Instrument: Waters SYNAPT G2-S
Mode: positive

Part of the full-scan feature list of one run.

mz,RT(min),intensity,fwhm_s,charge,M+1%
360.361,1.50,6.6e4,35,1,24
268.103,1.50,7.2e3,36,1,16
458.470,1.50,4.2e3,35,1,32
514.532,1.50,3.8e3,67,1,45
316.211,1.50,3.3e3,15,1,22
610.181,1.50,3.0e3,75,-,-
240.268,1.50,2.7e3,73,1,19
284.330,1.50,2.1e3,35,1,23
304.299,1.52,4.5e3,75,1,26
144.080,1.59,7.5e3,4,-,-
130.065,1.59,3.5e3,32,-,-
139.050,1.60,2.9e4,24,1,8
759.218,1.60,1.9e3,36,-,-
188.073,1.87,2.0e3,8,1,11
184.063,1.92,4.0e3,30,-,-
142.086,1.92,3.0e3,35,1,18
222.019,1.92,2.2e3,31,-,-
114.066,1.95,7.1e4,30,1,5
130.122,2.04,2.0e4,6,1,8
112.112,2.04,3.9e3,10,1,11
183.112,2.07,1.9e3,11,-,-
112.050,2.09,6.1e3,11,1,9
258.108,2.09,2.8e3,9,1,14
316.211,2.11,2.5e3,29,1,24
190.050,2.12,5.7e3,20,1,12
121.065,2.12,3.4e3,7,-,-
144.044,2.12,2.3e3,28,-,-
166.072,2.14,6.2e4,13,1,7
149.045,2.14,4.6e3,13,-,-
269.074,2.14,4.0e3,8,1,13
275.109,2.14,2.5e3,20,-,-
124.050,2.14,2.1e3,11,-,-
300.216,2.16,2.5e3,9,-,-
366.153,2.16,2.1e3,23,-,-
126.066,2.19,2.6e3,25,-,-
137.046,2.20,2.7e3,17,1,11
273.074,2.29,1.9e3,24,1,17
200.128,2.39,6.1e3,8,1,14
685.201,2.41,3.9e3,57,-,-
833.237,2.47,2.7e3,31,-,-
758.218,2.51,6.1e3,47,1,71
684.200,2.51,5.9e3,44,-,-
832.237,2.51,3.9e3,50,1,74
686.199,2.51,3.3e3,46,-,-
297.144,2.56,2.0e3,9,1,16
317.095,2.57,2.5e3,24,-,-
492.163,2.57,2.3e3,13,1,14
152.070,2.57,1.9e3,35,-,-
130.122,2.61,7.6e3,7,1,8
112.112,2.61,4.0e3,7,1,10
159.051,2.64,4.8e3,24,1,8
334.121,2.64,4.0e3,15,-,-
176.078,2.66,3.7e3,13,-,-
271.059,2.68,4.4e3,38,1,15
126.022,2.68,2.1e3,37,-,-
377.144,2.69,3.1e3,54,-,-
447.090,2.72,3.4e3,38,1,35
130.065,2.79,4.4e3,9,1,14
170.081,2.83,2.0e3,15,-,-
340.046,2.84,2.2e3,17,-,-
150.091,2.86,4.1e3,15,-,-
501.052,2.86,1.9e3,16,-,-
444.055,2.89,3.0e3,17,-,-
338.050,2.89,2.6e3,18,-,-
446.052,2.91,3.6e3,17,1,27
499.055,2.91,2.7e3,17,1,26
497.058,2.91,1.9e3,18,-,-
138.055,2.95,7.8e3,36,-,-
160.133,2.99,4.9e3,12,-,-
147.044,3.04,5.8e3,10,1,11
146.060,3.04,4.7e3,12,-,-
116.107,3.04,4.0e3,14,1,9
150.077,3.08,4.7e3,8,1,8
514.533,3.08,2.4e3,57,-,-
257.080,3.08,2.0e3,27,-,-
245.113,3.09,2.3e3,11,-,-
149.107,3.13,1.4e4,13,1,11
319.126,3.13,4.9e3,7,1,21
310.164,3.13,3.1e3,14,1,24
297.144,3.13,2.1e3,11,1,20
335.100,3.13,2.1e3,7,-,-
177.102,3.15,1.0e4,12,1,11
124.076,3.15,2.7e3,18,1,14
263.139,3.15,2.6e3,21,-,-
316.211,3.18,5.1e3,12,1,18
280.165,3.18,3.2e3,17,1,20
137.046,3.18,2.6e3,22,-,-
366.153,3.20,2.6e3,8,1,19
266.138,3.23,3.0e3,13,1,23
279.133,3.26,3.3e3,18,1,25
175.123,3.26,2.9e3,10,1,17
237.123,3.26,2.6e3,17,1,20
149.060,3.30,2.0e3,36,-,-
116.107,3.36,1.0e4,7,1,7
159.121,3.63,1.8e4,29,1,9
271.059,3.63,4.1e3,8,1,16
447.091,3.65,4.2e3,8,1,17
189.052,3.68,2.4e3,37,-,-
269.008,3.74,2.0e3,35,-,-
257.078,3.77,2.4e3,25,-,-
282.119,3.83,5.6e3,10,1,13
120.081,3.83,1.9e3,10,-,-
150.077,3.85,7.0e3,10,1,8
206.044,3.85,6.6e3,25,-,-
132.102,3.85,5.9e3,13,-,-
110.060,3.85,3.1e3,24,1,7
180.099,3.90,4.7e3,14,1,16
158.117,3.94,2.9e5,29,-,-
166.084,3.94,9.1e3,15,1,9
301.211,3.94,5.4e3,9,1,16
196.073,3.94,5.1e3,11,1,11
182.058,3.95,1.0e4,14,1,9
165.102,3.99,1.0e4,17,1,13
285.075,3.99,4.0e3,11,-,-
461.106,3.99,2.5e3,10,1,27
255.065,4.07,4.2e4,10,1,14
431.095,4.07,4.1e4,9,1,18
118.086,4.07,2.6e4,17,1,7
202.118,4.08,6.4e3,15,1,14
162.055,4.10,5.1e3,11,1,15
279.133,4.10,2.0e3,13,1,22
144.102,4.12,7.2e5,20,1,6
287.196,4.14,9.5e3,17,-,-
181.061,4.14,2.3e3,10,-,-
220.118,4.15,6.0e3,12,1,13
330.059,4.15,3.9e3,11,-,-
202.106,4.15,2.0e3,12,-,-
258.084,4.17,2.5e3,9,1,24
271.059,4.20,4.4e3,12,1,20
171.076,4.20,2.9e3,10,-,-
112.076,4.20,2.0e3,10,-,-
433.111,4.20,2.0e3,8,-,-
126.022,4.22,5.4e4,10,1,4
501.064,4.22,2.1e4,8,1,12
251.036,4.22,1.9e4,8,1,7
376.050,4.22,1.8e4,8,1,9
626.078,4.22,1.7e4,7,1,22
751.092,4.22,1.6e4,6,1,37
257.080,4.22,1.6e4,8,-,-
108.011,4.22,7.1e3,10,-,-
814.598,4.22,4.0e3,6,-,-
813.599,4.22,3.8e3,6,2,64
751.592,4.22,2.3e3,5,1,64
447.091,4.22,2.2e3,8,-,-
558.125,4.22,2.0e3,7,1,25
689.085,4.22,1.9e3,6,1,64
212.102,4.22,1.9e3,29,-,-
209.128,4.22,1.9e3,7,-,-
688.584,4.24,5.3e3,7,1,62
773.074,4.24,3.2e3,9,1,22
226.144,4.24,3.1e3,10,1,17
242.186,4.24,2.2e3,3,-,-
340.102,4.24,2.0e3,7,1,18
139.050,4.24,2.0e3,7,-,-
303.070,4.26,2.7e3,9,1,16
132.101,4.26,2.3e3,4,-,-
104.107,4.29,2.6e4,5,-,-
127.039,4.29,1.3e4,8,1,6
126.091,4.31,1.5e4,4,1,8
195.112,4.31,2.8e3,6,-,-
116.107,4.31,2.4e3,4,-,-
130.122,4.34,2.4e3,5,-,-
171.148,4.35,6.4e3,3,-,-
145.133,4.35,3.2e3,3,-,-
458.470,4.35,2.0e3,25,-,-
140.070,4.37,2.0e4,6,1,10
137.071,4.39,2.4e5,3,1,6
254.160,4.44,4.1e3,3,-,-
158.117,4.44,3.5e3,16,-,-
255.064,4.44,3.1e3,7,1,14
132.102,4.46,3.0e4,4,1,6
431.095,4.46,2.4e3,8,1,27
114.091,4.46,2.1e3,4,-,-
304.299,4.47,4.5e3,24,-,-
142.122,4.49,3.0e4,4,1,7
346.221,4.49,2.1e3,4,-,-
230.185,4.52,5.8e3,4,-,-
109.076,4.54,1.6e4,4,1,7
126.102,4.54,8.1e3,4,-,-
332.330,4.60,4.6e4,24,1,23
360.361,4.60,2.7e4,24,1,27
229.154,4.60,1.4e4,8,1,11
160.096,4.60,3.2e3,14,1,11
138.055,4.62,1.8e5,8,1,6
204.122,4.62,2.1e3,7,-,-
160.037,4.62,2.1e3,6,1,10
124.024,4.64,2.0e3,9,-,-
209.128,4.64,1.9e3,4,-,-
176.010,4.66,6.9e3,5,1,8
265.112,4.66,5.1e3,4,-,-
132.021,4.66,3.7e3,4,-,-
122.071,4.67,1.2e4,4,1,8
144.047,4.67,9.2e3,4,1,11
267.109,4.67,3.2e3,6,1,12
225.969,4.67,2.0e3,6,1,10
176.875,4.69,4.7e3,7,-,-
278.951,4.69,3.2e3,7,1,21
392.905,4.69,2.3e3,5,-,-
691.815,4.71,4.9e3,14,-,-
528.846,4.81,2.5e5,9,1,7
